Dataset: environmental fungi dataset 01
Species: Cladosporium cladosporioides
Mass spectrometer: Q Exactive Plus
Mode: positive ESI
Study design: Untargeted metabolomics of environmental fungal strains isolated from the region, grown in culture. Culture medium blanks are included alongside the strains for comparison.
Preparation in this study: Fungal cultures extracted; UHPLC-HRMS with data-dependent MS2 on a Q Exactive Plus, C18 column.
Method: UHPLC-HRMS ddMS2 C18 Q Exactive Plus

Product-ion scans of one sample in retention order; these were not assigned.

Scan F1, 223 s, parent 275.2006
275.2007 : 1.000
257.1906 : 0.107
173.1325 : 0.133
159.1170 : 0.080
147.1168 : 0.115
145.1011 : 0.088
133.1014 : 0.148
131.0858 : 0.092
119.0859 : 0.216
117.0706 : 0.080
105.0704 : 0.243
95.0861 : 0.116
93.0706 : 0.084
91.0548 : 0.273
81.0706 : 0.135
79.0549 : 0.102
69.0707 : 0.080
67.0550 : 0.133

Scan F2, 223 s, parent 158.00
158.0034 : 0.022
148.0188 : 0.035
139.0183 : 0.036
130.0081 : 0.012
125.0028 : 1.000
121.0074 : 0.014
111.0236 : 0.012
106.9924 : 0.270
102.0919 : 0.026
97.0082 : 0.459
78.9977 : 0.149
60.9875 : 0.013

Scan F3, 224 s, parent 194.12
194.1176 : 1.000
170.9725 : 0.028
149.0600 : 0.020
142.9776 : 0.008
141.9706 : 0.016
137.0597 : 0.024
135.0442 : 0.522
107.0496 : 0.151
82.9337 : 0.007
58.0660 : 0.164

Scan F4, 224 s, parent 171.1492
171.1492 : 1.000
148.0184 : 0.068
146.9610 : 0.014
144.9662 : 0.036
130.0079 : 0.039
129.0697 : 0.028
126.9555 : 0.042
120.0241 : 0.032
107.0859 : 0.015
97.0083 : 0.046
94.0612 : 0.013
89.0716 : 0.562
88.9531 : 0.013
83.0862 : 0.164
72.0452 : 0.602
69.0706 : 0.051
55.0551 : 0.101
53.9398 : 0.015

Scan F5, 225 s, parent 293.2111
293.2133 : 0.320
275.2007 : 1.000
257.1898 : 0.271
239.1795 : 0.270
173.1327 : 0.266
143.0705 : 0.335
135.1170 : 0.771
133.1014 : 0.337
119.0859 : 0.234
107.0861 : 0.259
105.0703 : 0.281
95.0861 : 0.197
93.0704 : 0.602
91.0548 : 0.322
81.0706 : 0.245
79.0549 : 0.418
69.0707 : 0.373
67.0550 : 0.215

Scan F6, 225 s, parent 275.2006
275.2009 : 1.000
257.1906 : 0.078
239.1795 : 0.071
173.1326 : 0.112
161.1323 : 0.086
159.1168 : 0.090
147.1167 : 0.094
145.1014 : 0.071
133.1013 : 0.141
131.0856 : 0.098
119.0859 : 0.225
117.0702 : 0.071
105.0704 : 0.196
95.0861 : 0.126
91.0548 : 0.263
81.0707 : 0.092
79.0550 : 0.089
67.0550 : 0.098

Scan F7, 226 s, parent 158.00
158.0029 : 0.028
148.0186 : 0.035
139.0185 : 0.041
130.0082 : 0.015
125.0028 : 1.000
121.0081 : 0.011
120.0240 : 0.013
111.0235 : 0.016
106.9924 : 0.291
102.0918 : 0.027
97.0082 : 0.472
78.9977 : 0.150
60.9872 : 0.015

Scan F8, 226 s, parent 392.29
354.7510 : 0.012
312.8376 : 0.014
280.1612 : 0.040
279.1583 : 0.014
168.0367 : 0.085
167.0338 : 0.155
150.0268 : 0.495
149.0235 : 1.000
121.0291 : 0.050
113.1332 : 0.011
99.0532 : 0.010
89.0607 : 0.013
72.0897 : 0.046
71.0863 : 0.183
58.0741 : 0.015
57.0707 : 0.097

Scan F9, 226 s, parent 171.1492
171.1494 : 1.000
148.0186 : 0.067
146.9617 : 0.011
144.9660 : 0.041
135.1171 : 0.013
130.0080 : 0.027
126.9556 : 0.046
120.0236 : 0.013
97.0081 : 0.046
93.0583 : 0.015
89.0716 : 0.626
88.9529 : 0.029
83.0863 : 0.169
78.9977 : 0.012
72.0452 : 0.583
69.0706 : 0.040
67.0914 : 0.012
55.0551 : 0.108

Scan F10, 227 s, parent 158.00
158.0030 : 0.028
148.0186 : 0.037
139.0185 : 0.044
130.0078 : 0.018
125.0028 : 1.000
121.0079 : 0.011
120.0240 : 0.014
111.0237 : 0.013
106.9924 : 0.262
102.0918 : 0.028
97.0082 : 0.467
78.9977 : 0.138
57.0707 : 0.011

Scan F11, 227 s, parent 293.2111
293.2130 : 0.352
275.2007 : 1.000
257.1909 : 0.210
239.1796 : 0.195
173.1323 : 0.216
143.0701 : 0.203
135.1170 : 0.514
133.1013 : 0.213
121.1015 : 0.504
119.0861 : 0.249
107.0860 : 0.197
105.0705 : 0.265
95.0860 : 0.230
93.0705 : 0.462
91.0547 : 0.345
81.0705 : 0.237
79.0550 : 0.482
69.0708 : 0.285

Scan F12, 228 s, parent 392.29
280.1629 : 0.023
182.9014 : 0.011
168.0377 : 0.075
167.0338 : 0.181
150.0268 : 0.486
149.0235 : 1.000
121.0285 : 0.024
113.1329 : 0.022
89.0604 : 0.012
72.0895 : 0.022
71.0863 : 0.163
58.0739 : 0.021
57.0708 : 0.126

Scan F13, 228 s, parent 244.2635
244.2637 : 1.000
116.9729 : 0.006
85.1018 : 0.043
71.0864 : 0.081
67.0222 : 0.020
62.0609 : 0.163
57.0708 : 0.129

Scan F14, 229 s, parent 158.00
158.0033 : 0.022
148.0185 : 0.039
139.0182 : 0.044
130.0081 : 0.016
125.0028 : 1.000
121.0079 : 0.013
120.0238 : 0.014
111.0238 : 0.017
106.9924 : 0.290
102.0919 : 0.023
97.0082 : 0.495
78.9977 : 0.140
60.9874 : 0.014

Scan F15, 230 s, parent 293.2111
293.2132 : 0.442
275.2010 : 1.000
257.1901 : 0.253
229.1948 : 0.203
173.1321 : 0.344
163.1121 : 0.308
135.1171 : 0.523
133.1011 : 0.330
107.0862 : 0.328
107.0497 : 0.197
105.0704 : 0.225
95.0862 : 0.198
93.0705 : 0.483
91.0549 : 0.265
81.0705 : 0.199
79.0549 : 0.405
69.0707 : 0.334
67.0551 : 0.223

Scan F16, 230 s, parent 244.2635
244.2637 : 1.000
233.8999 : 0.014
124.8857 : 0.011
121.9370 : 0.011
85.1018 : 0.018
71.0863 : 0.084
67.0199 : 0.037
62.0609 : 0.135
57.0707 : 0.124

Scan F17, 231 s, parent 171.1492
171.1493 : 1.000
148.0188 : 0.065
144.9658 : 0.032
130.0081 : 0.023
126.9561 : 0.046
120.0236 : 0.015
107.0859 : 0.014
97.0081 : 0.054
93.0579 : 0.015
89.0716 : 0.563
88.9531 : 0.015
83.0862 : 0.165
78.9978 : 0.015
72.0452 : 0.570
69.0707 : 0.072
65.9605 : 0.040
65.9565 : 0.026
55.0551 : 0.117

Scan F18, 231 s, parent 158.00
158.0031 : 0.024
148.0186 : 0.038
139.0181 : 0.038
130.0082 : 0.019
125.0028 : 1.000
121.0079 : 0.014
120.0237 : 0.014
111.0236 : 0.010
106.9924 : 0.287
102.0919 : 0.028
97.0082 : 0.492
78.9977 : 0.156
65.9434 : 0.021
60.9872 : 0.017

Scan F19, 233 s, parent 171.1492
171.1494 : 1.000
148.0184 : 0.084
144.9663 : 0.035
135.1176 : 0.013
130.0079 : 0.036
128.9510 : 0.012
126.9555 : 0.042
120.0238 : 0.033
107.0862 : 0.025
97.0082 : 0.072
89.0716 : 0.649
88.9532 : 0.026
83.0863 : 0.157
72.0452 : 0.608
69.0705 : 0.027
65.9592 : 0.064
55.0551 : 0.118
53.9400 : 0.015

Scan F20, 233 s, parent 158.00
158.0030 : 0.028
148.0188 : 0.037
139.0183 : 0.044
130.0085 : 0.014
125.0028 : 1.000
121.0079 : 0.015
120.0238 : 0.013
106.9925 : 0.277
102.0918 : 0.021
97.0082 : 0.495
78.9978 : 0.151
65.9431 : 0.019
60.9872 : 0.017
57.0707 : 0.011

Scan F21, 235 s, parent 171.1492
171.1494 : 1.000
148.0181 : 0.068
144.9659 : 0.033
130.0081 : 0.043
129.9530 : 0.014
128.9507 : 0.011
126.9556 : 0.037
120.0236 : 0.026
97.0081 : 0.068
94.0611 : 0.011
93.0706 : 0.013
89.0716 : 0.657
88.9530 : 0.010
83.0863 : 0.141
72.0452 : 0.582
69.0706 : 0.039
67.0893 : 0.027
55.0551 : 0.115

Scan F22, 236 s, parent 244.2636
244.2637 : 1.000
226.2538 : 0.008
94.1136 : 0.007
85.1016 : 0.014
71.0863 : 0.072
62.0609 : 0.129
57.0708 : 0.103

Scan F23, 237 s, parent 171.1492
171.1493 : 1.000
148.0184 : 0.075
147.9640 : 0.029
144.9660 : 0.035
130.0080 : 0.037
126.9558 : 0.029
120.0240 : 0.013
97.0084 : 0.059
94.0612 : 0.016
93.0579 : 0.014
89.0716 : 0.578
88.9532 : 0.015
83.0862 : 0.165
72.0452 : 0.563
69.0705 : 0.039
67.0197 : 0.026
55.0551 : 0.103
53.9399 : 0.028

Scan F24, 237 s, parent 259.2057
259.2058 : 0.379
241.1951 : 0.217
175.1483 : 0.435
173.1324 : 0.040
171.1169 : 0.116
161.1326 : 0.095
157.1012 : 0.039
133.1014 : 0.036
129.0701 : 0.044
119.0859 : 0.055
117.0702 : 0.053
105.0704 : 1.000
97.0654 : 0.045
91.0548 : 0.127
81.0706 : 0.079
79.0549 : 0.065
69.0706 : 0.048
67.0551 : 0.061

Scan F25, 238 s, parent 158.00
158.0027 : 0.022
148.0186 : 0.035
139.0185 : 0.043
130.0731 : 0.014
130.0081 : 0.015
125.0029 : 1.000
121.0079 : 0.011
120.0242 : 0.013
111.0237 : 0.013
106.9925 : 0.268
102.0920 : 0.040
97.0082 : 0.479
78.9978 : 0.166
60.9878 : 0.016
57.0711 : 0.011

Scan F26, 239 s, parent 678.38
678.3812 : 0.970
660.3662 : 0.058
511.2356 : 1.000
368.1642 : 0.727
367.1564 : 0.774
366.1530 : 0.128
350.1558 : 0.160
349.1457 : 0.667
348.1447 : 0.058
332.1434 : 0.646
331.1361 : 0.120
217.0166 : 0.056
183.9818 : 0.124
179.9874 : 0.052
165.9726 : 0.088
90.9483 : 0.163
72.9380 : 0.183
55.9353 : 0.333

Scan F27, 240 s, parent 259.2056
259.2058 : 0.420
241.1952 : 0.242
175.1483 : 0.479
173.1325 : 0.055
171.1170 : 0.119
161.1326 : 0.104
143.0858 : 0.034
129.0704 : 0.040
119.0858 : 0.062
117.0703 : 0.033
105.0704 : 1.000
97.0655 : 0.050
91.0548 : 0.113
83.0498 : 0.040
81.0706 : 0.078
79.0550 : 0.059
69.0707 : 0.045
67.0551 : 0.055

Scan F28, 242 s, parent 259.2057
259.2059 : 0.431
241.1953 : 0.261
175.1482 : 0.438
171.1169 : 0.130
161.1325 : 0.099
157.1018 : 0.039
131.0857 : 0.039
129.0700 : 0.056
119.0858 : 0.059
117.0703 : 0.047
105.0704 : 1.000
97.0653 : 0.059
93.0704 : 0.039
91.0549 : 0.153
81.0706 : 0.071
79.0550 : 0.068
69.0707 : 0.045
67.0551 : 0.075

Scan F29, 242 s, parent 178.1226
178.1228 : 1.000
150.0268 : 0.014
121.0651 : 0.020
119.0495 : 0.418
91.0549 : 0.334
88.0223 : 0.083
59.0738 : 0.018
58.0660 : 0.198

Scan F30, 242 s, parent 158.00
158.0030 : 0.025
148.0188 : 0.044
139.0183 : 0.047
130.0081 : 0.016
125.0028 : 1.000
121.0081 : 0.013
120.0242 : 0.013
111.0238 : 0.019
106.9924 : 0.283
102.0918 : 0.029
97.0082 : 0.523
78.9978 : 0.139
60.9876 : 0.016

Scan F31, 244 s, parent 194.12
194.1177 : 1.000
170.9730 : 0.033
149.0596 : 0.008
141.9703 : 0.005
137.0597 : 0.023
135.0442 : 0.514
107.0496 : 0.132
82.9340 : 0.007
58.0660 : 0.150

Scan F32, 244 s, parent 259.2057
259.2058 : 0.377
241.1951 : 0.229
175.1483 : 0.449
173.1329 : 0.039
171.1170 : 0.133
161.1328 : 0.095
157.1018 : 0.042
131.0857 : 0.037
129.0702 : 0.053
119.0859 : 0.064
117.0703 : 0.045
105.0704 : 1.000
97.0654 : 0.038
91.0548 : 0.122
81.0706 : 0.082
79.0550 : 0.061
69.0706 : 0.055
67.0550 : 0.069

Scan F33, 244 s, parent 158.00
158.0029 : 0.022
148.0184 : 0.039
139.0182 : 0.035
130.0081 : 0.012
125.0028 : 1.000
121.0078 : 0.013
120.0239 : 0.019
106.9925 : 0.272
102.0918 : 0.031
97.0082 : 0.466
78.9978 : 0.158
60.9875 : 0.012

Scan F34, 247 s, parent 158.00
158.0029 : 0.026
148.0186 : 0.040
139.0183 : 0.041
130.0085 : 0.017
125.0028 : 1.000
121.0078 : 0.016
120.0239 : 0.018
111.0236 : 0.014
106.9924 : 0.269
102.0919 : 0.033
97.0082 : 0.489
78.9977 : 0.150
60.9875 : 0.015
57.0708 : 0.013

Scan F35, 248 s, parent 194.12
194.1176 : 1.000
170.9730 : 0.028
149.0598 : 0.019
142.9781 : 0.005
137.0596 : 0.026
135.0442 : 0.523
107.0495 : 0.131
65.9589 : 0.035
58.0660 : 0.163

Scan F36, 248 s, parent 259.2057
259.2059 : 0.642
241.1948 : 0.308
175.1484 : 0.459
173.1329 : 0.078
171.1171 : 0.117
161.1325 : 0.235
129.0703 : 0.071
129.0552 : 0.038
119.0856 : 0.099
105.0704 : 1.000
95.0862 : 0.043
93.0705 : 0.037
91.0548 : 0.129
83.0499 : 0.040
81.0706 : 0.088
79.0548 : 0.044
69.0706 : 0.074
67.0551 : 0.037

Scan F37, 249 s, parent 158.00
158.0029 : 0.025
148.0186 : 0.042
139.0184 : 0.048
130.0081 : 0.011
125.0028 : 1.000
121.0081 : 0.016
120.0241 : 0.011
111.0238 : 0.013
106.9924 : 0.283
102.0919 : 0.040
97.0082 : 0.510
78.9978 : 0.160
60.9873 : 0.019
57.0709 : 0.011

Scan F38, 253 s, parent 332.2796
297.2428 : 0.759
279.2319 : 0.520
261.2216 : 1.000
243.2110 : 0.372
233.2266 : 0.963
149.0961 : 0.228
143.0706 : 0.256
135.1169 : 0.543
121.1016 : 0.683
107.0861 : 0.286
95.0862 : 0.550
93.0705 : 0.526
83.0863 : 0.246
81.0706 : 0.631
79.0549 : 0.473
69.0707 : 0.653
67.0551 : 0.566
55.0551 : 0.227

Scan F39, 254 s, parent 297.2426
297.2436 : 0.566
279.2321 : 0.644
261.2213 : 0.909
243.2111 : 0.458
233.2266 : 0.935
143.0703 : 0.264
135.1171 : 0.793
121.1016 : 1.000
109.1016 : 0.345
107.0861 : 0.339
95.0861 : 0.765
93.0705 : 0.559
83.0862 : 0.337
81.0706 : 0.907
79.0550 : 0.535
69.0708 : 0.647
67.0551 : 0.829
55.0552 : 0.313

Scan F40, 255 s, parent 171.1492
171.1493 : 1.000
148.0183 : 0.039
144.9662 : 0.014
130.0081 : 0.031
129.9515 : 0.011
128.9511 : 0.010
126.9556 : 0.015
107.0861 : 0.011
97.0084 : 0.046
94.0609 : 0.011
93.0582 : 0.014
89.0716 : 0.590
88.9532 : 0.016
83.0862 : 0.153
72.0452 : 0.583
69.0706 : 0.037
55.0551 : 0.104
53.9399 : 0.012

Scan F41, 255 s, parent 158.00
158.0027 : 0.027
148.0185 : 0.035
139.0181 : 0.034
130.0078 : 0.022
125.0028 : 1.000
120.0238 : 0.013
111.0236 : 0.020
106.9924 : 0.281
102.0918 : 0.044
97.0082 : 0.522
78.9978 : 0.162
60.9875 : 0.015
57.0708 : 0.019

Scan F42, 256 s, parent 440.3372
422.3267 : 1.000
259.2070 : 0.041
161.1329 : 0.044
146.1177 : 0.965
135.0247 : 0.034
128.1073 : 0.401
127.8336 : 0.027
122.9513 : 0.034
105.0701 : 0.041
104.1076 : 0.047
86.0971 : 0.305
79.0549 : 0.050
69.0706 : 0.188
67.0549 : 0.051

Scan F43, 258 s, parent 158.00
158.0032 : 0.032
148.0187 : 0.039
139.0184 : 0.044
130.0082 : 0.012
125.0028 : 1.000
121.0078 : 0.015
120.0239 : 0.013
115.9643 : 0.011
111.0237 : 0.015
106.9924 : 0.293
102.0918 : 0.031
97.0082 : 0.519
95.0496 : 0.010
78.9977 : 0.150
60.9874 : 0.017

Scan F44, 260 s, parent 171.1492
171.1494 : 1.000
153.1277 : 0.012
148.0185 : 0.046
144.9662 : 0.026
130.0084 : 0.013
126.9554 : 0.022
125.0963 : 0.026
120.0237 : 0.013
97.0082 : 0.037
93.0582 : 0.013
92.0503 : 0.011
89.0716 : 0.572
83.0863 : 0.168
78.9978 : 0.011
72.0452 : 0.588
69.0707 : 0.023
67.0908 : 0.028
55.0551 : 0.100

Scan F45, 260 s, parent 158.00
158.0028 : 0.026
148.0185 : 0.039
139.0186 : 0.047
130.0083 : 0.014
125.0029 : 1.000
120.0240 : 0.014
111.0239 : 0.014
106.9925 : 0.285
102.0918 : 0.042
97.0082 : 0.529
78.9978 : 0.155
60.9876 : 0.012
57.0708 : 0.013

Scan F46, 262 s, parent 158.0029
158.0026 : 0.022
148.0184 : 0.038
139.0185 : 0.034
130.0080 : 0.016
125.0028 : 1.000
120.0241 : 0.014
115.9646 : 0.013
106.9925 : 0.306
102.0918 : 0.035
97.0082 : 0.526
78.9978 : 0.142
60.9875 : 0.013
57.0707 : 0.016

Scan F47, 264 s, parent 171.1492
171.1493 : 1.000
148.0184 : 0.060
144.9657 : 0.009
130.0083 : 0.025
126.9557 : 0.010
120.0235 : 0.025
97.0082 : 0.029
94.0612 : 0.015
93.0581 : 0.011
92.0501 : 0.010
89.0716 : 0.590
88.9529 : 0.011
83.0862 : 0.130
79.0549 : 0.010
72.0452 : 0.479
69.0705 : 0.036
67.0896 : 0.022
55.0551 : 0.096

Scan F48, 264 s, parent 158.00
158.0027 : 0.024
152.9978 : 0.013
148.0184 : 0.032
139.0184 : 0.039
130.0081 : 0.015
125.0028 : 1.000
121.0080 : 0.014
120.0239 : 0.016
115.9645 : 0.012
111.0238 : 0.018
106.9925 : 0.260
102.0918 : 0.027
97.0082 : 0.510
78.9977 : 0.155
60.9875 : 0.017
57.0707 : 0.012

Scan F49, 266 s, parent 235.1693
235.1694 : 1.000
217.1954 : 0.009
179.1067 : 0.132
167.0556 : 0.010
57.0708 : 0.192

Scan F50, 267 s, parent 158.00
158.0030 : 0.025
148.0186 : 0.045
139.0182 : 0.040
130.0083 : 0.016
125.0028 : 1.000
121.0078 : 0.016
120.0237 : 0.014
111.0240 : 0.021
106.9924 : 0.308
102.0918 : 0.039
97.0082 : 0.488
78.9977 : 0.157
65.9609 : 0.028
60.9875 : 0.017
57.0708 : 0.014

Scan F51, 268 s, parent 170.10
170.0966 : 1.000
153.0703 : 0.007
146.9809 : 0.033
146.9616 : 0.163
128.9716 : 0.006
128.9510 : 0.204
123.9657 : 0.005
114.9717 : 0.007
93.0579 : 0.247
92.0501 : 0.148
88.9693 : 0.032
72.9377 : 0.006
70.9585 : 0.015
65.0392 : 0.008
55.9353 : 0.041

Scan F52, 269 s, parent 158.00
158.0030 : 0.023
148.0185 : 0.041
139.0181 : 0.044
125.0028 : 1.000
120.0239 : 0.016
115.9642 : 0.012
106.9924 : 0.284
102.0919 : 0.031
97.0082 : 0.442
78.9977 : 0.142
60.9875 : 0.014
57.0708 : 0.014

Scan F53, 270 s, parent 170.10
170.0965 : 1.000
153.0697 : 0.006
146.9808 : 0.025
146.9615 : 0.165
128.9510 : 0.178
114.9724 : 0.005
93.0579 : 0.214
92.0501 : 0.138
88.9691 : 0.025
70.9585 : 0.006
65.0394 : 0.005
55.9353 : 0.042

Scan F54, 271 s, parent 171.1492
171.1493 : 1.000
148.0185 : 0.039
144.9667 : 0.011
143.0860 : 0.014
135.1176 : 0.010
130.0077 : 0.026
129.0701 : 0.026
126.9559 : 0.013
97.0081 : 0.036
94.0612 : 0.012
93.0581 : 0.020
89.0716 : 0.536
88.9531 : 0.012
87.0444 : 0.021
83.0862 : 0.134
72.0452 : 0.512
69.0706 : 0.027
55.0552 : 0.093

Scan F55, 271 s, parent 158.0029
158.0030 : 0.036
148.0189 : 0.039
139.0184 : 0.039
130.0084 : 0.019
125.0028 : 1.000
120.0241 : 0.015
106.9924 : 0.270
102.0919 : 0.043
97.0082 : 0.454
78.9978 : 0.141
60.9875 : 0.017
57.0708 : 0.017

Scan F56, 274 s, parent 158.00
158.0032 : 0.019
148.0188 : 0.035
139.0181 : 0.038
130.0082 : 0.020
125.0028 : 1.000
111.0234 : 0.016
106.9925 : 0.279
102.0917 : 0.053
97.0082 : 0.531
78.9977 : 0.162
57.0707 : 0.022

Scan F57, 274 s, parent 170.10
170.0965 : 1.000
153.0695 : 0.008
146.9818 : 0.023
146.9615 : 0.158
131.9737 : 0.006
128.9510 : 0.187
114.9717 : 0.016
93.0579 : 0.227
92.0501 : 0.139
88.9691 : 0.037
87.9451 : 0.005
70.9585 : 0.006
65.0393 : 0.007
55.9353 : 0.047

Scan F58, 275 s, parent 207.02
184.0019 : 0.255
175.0417 : 0.080
165.9911 : 0.104
156.9908 : 0.097
143.0163 : 0.768
133.9748 : 0.373
119.0161 : 0.041
116.9722 : 0.361
115.9644 : 1.000
115.0215 : 0.130
105.0704 : 0.027
72.9392 : 0.022
55.0188 : 0.627

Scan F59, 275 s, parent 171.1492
171.1493 : 1.000
148.0186 : 0.054
144.9656 : 0.016
129.9522 : 0.008
126.9556 : 0.015
120.0238 : 0.016
107.0865 : 0.008
97.0082 : 0.031
94.0613 : 0.016
93.0704 : 0.009
93.0577 : 0.038
92.0501 : 0.026
89.0716 : 0.641
88.9531 : 0.028
83.0862 : 0.169
72.0452 : 0.588
69.0706 : 0.038
55.0552 : 0.089

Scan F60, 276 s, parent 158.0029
158.0032 : 0.023
148.0187 : 0.047
139.0183 : 0.041
125.0028 : 1.000
121.0080 : 0.018
111.0237 : 0.015
106.9924 : 0.251
102.0916 : 0.047
97.0081 : 0.456
78.9977 : 0.133
57.0707 : 0.016

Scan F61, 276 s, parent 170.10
170.0965 : 1.000
153.0699 : 0.016
146.9814 : 0.019
146.9615 : 0.149
128.9509 : 0.185
114.9718 : 0.014
93.0579 : 0.215
92.0501 : 0.134
88.9690 : 0.023
70.9585 : 0.006
65.0393 : 0.008
55.9353 : 0.038

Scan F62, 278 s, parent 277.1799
277.1801 : 1.000
259.2053 : 0.011
235.1694 : 0.462
219.1369 : 0.011
179.1066 : 0.100
175.1976 : 0.007
159.1178 : 0.011
123.0445 : 0.011
121.1020 : 0.008
107.0859 : 0.012
105.0701 : 0.011
95.0497 : 0.009
93.0706 : 0.013
91.0549 : 0.009
81.0703 : 0.010
79.0551 : 0.009
67.0550 : 0.009
57.0708 : 0.208

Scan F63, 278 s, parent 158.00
158.0030 : 0.025
148.0187 : 0.031
139.0181 : 0.043
130.0082 : 0.017
125.0028 : 1.000
121.0079 : 0.021
106.9924 : 0.264
102.0919 : 0.051
97.0081 : 0.512
78.9977 : 0.145
60.9874 : 0.016
57.0708 : 0.021

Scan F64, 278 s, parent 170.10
170.0965 : 1.000
153.0699 : 0.008
146.9815 : 0.021
146.9614 : 0.136
128.9509 : 0.142
114.9721 : 0.006
93.0579 : 0.185
92.0501 : 0.135
88.9689 : 0.016
70.9585 : 0.006
67.0204 : 0.013
65.0393 : 0.014
55.9353 : 0.036

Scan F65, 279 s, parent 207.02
189.1654 : 0.026
184.0018 : 0.286
175.0429 : 0.025
165.9917 : 0.111
156.9906 : 0.051
143.0165 : 0.578
133.9750 : 0.486
129.9794 : 0.028
119.0163 : 0.022
116.9722 : 0.299
115.9645 : 1.000
115.0215 : 0.096
109.1019 : 0.019
84.9462 : 0.020
57.9357 : 0.029
57.0707 : 0.020
55.0188 : 0.525
52.9539 : 0.022

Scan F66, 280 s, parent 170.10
170.0965 : 1.000
153.0697 : 0.014
146.9802 : 0.024
146.9615 : 0.136
128.9510 : 0.181
114.9718 : 0.006
93.0579 : 0.191
92.0501 : 0.121
88.9689 : 0.022
70.9584 : 0.006
65.0392 : 0.015
55.9353 : 0.039

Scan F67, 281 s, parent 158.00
158.0032 : 0.027
148.0186 : 0.050
139.0182 : 0.035
130.0083 : 0.019
125.0028 : 1.000
106.9924 : 0.303
102.0920 : 0.055
97.0081 : 0.504
95.0497 : 0.020
78.9977 : 0.156
74.9384 : 0.018
60.9875 : 0.010
57.0709 : 0.021

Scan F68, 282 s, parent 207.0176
184.0015 : 0.280
175.0428 : 0.035
165.9910 : 0.082
156.9901 : 0.058
143.0162 : 0.605
133.9748 : 0.466
119.0167 : 0.024
116.9722 : 0.242
115.9645 : 1.000
115.0217 : 0.092
84.9463 : 0.022
74.9384 : 0.020
55.0187 : 0.546

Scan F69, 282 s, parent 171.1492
171.1493 : 1.000
148.0188 : 0.056
144.9662 : 0.013
130.0084 : 0.012
129.9525 : 0.008
126.9561 : 0.012
120.0240 : 0.013
97.0083 : 0.047
94.0610 : 0.011
93.0579 : 0.025
89.0716 : 0.626
88.9531 : 0.024
83.0862 : 0.146
72.0452 : 0.573
69.0705 : 0.031
55.0551 : 0.104
53.9398 : 0.008

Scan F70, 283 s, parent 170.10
170.0966 : 1.000
153.0701 : 0.013
146.9818 : 0.016
146.9615 : 0.154
128.9510 : 0.151
93.0579 : 0.213
92.0501 : 0.121
88.9691 : 0.024
70.9587 : 0.006
65.0393 : 0.015
55.9353 : 0.033

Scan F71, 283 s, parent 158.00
158.0030 : 0.030
148.0185 : 0.028
139.0188 : 0.034
125.0028 : 1.000
115.9643 : 0.018
106.9924 : 0.299
102.0919 : 0.045
97.0082 : 0.482
78.9977 : 0.165
67.0215 : 0.012
57.0708 : 0.020

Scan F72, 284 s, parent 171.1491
171.1493 : 1.000
148.0187 : 0.025
135.1171 : 0.009
126.9556 : 0.010
125.0965 : 0.009
97.0652 : 0.009
97.0080 : 0.027
94.0613 : 0.026
93.0580 : 0.026
93.0529 : 0.009
89.0716 : 0.586
88.9531 : 0.013
83.0862 : 0.139
72.0452 : 0.545
69.0706 : 0.039
65.9906 : 0.040
65.9868 : 0.018
55.0551 : 0.107

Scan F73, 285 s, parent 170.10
170.0966 : 1.000
153.0700 : 0.007
152.0620 : 0.006
146.9816 : 0.023
146.9615 : 0.148
128.9716 : 0.006
128.9510 : 0.158
93.0579 : 0.221
92.0501 : 0.127
88.9690 : 0.014
70.9585 : 0.006
65.9609 : 0.014
65.9571 : 0.021
65.0396 : 0.009
55.9353 : 0.027

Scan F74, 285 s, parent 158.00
158.0031 : 0.030
148.0188 : 0.042
139.0185 : 0.047
130.0080 : 0.010
125.0028 : 1.000
121.0081 : 0.012
120.0239 : 0.018
111.0238 : 0.010
106.9925 : 0.264
102.0919 : 0.054
97.0082 : 0.446
78.9978 : 0.139
60.9874 : 0.011
57.0708 : 0.025
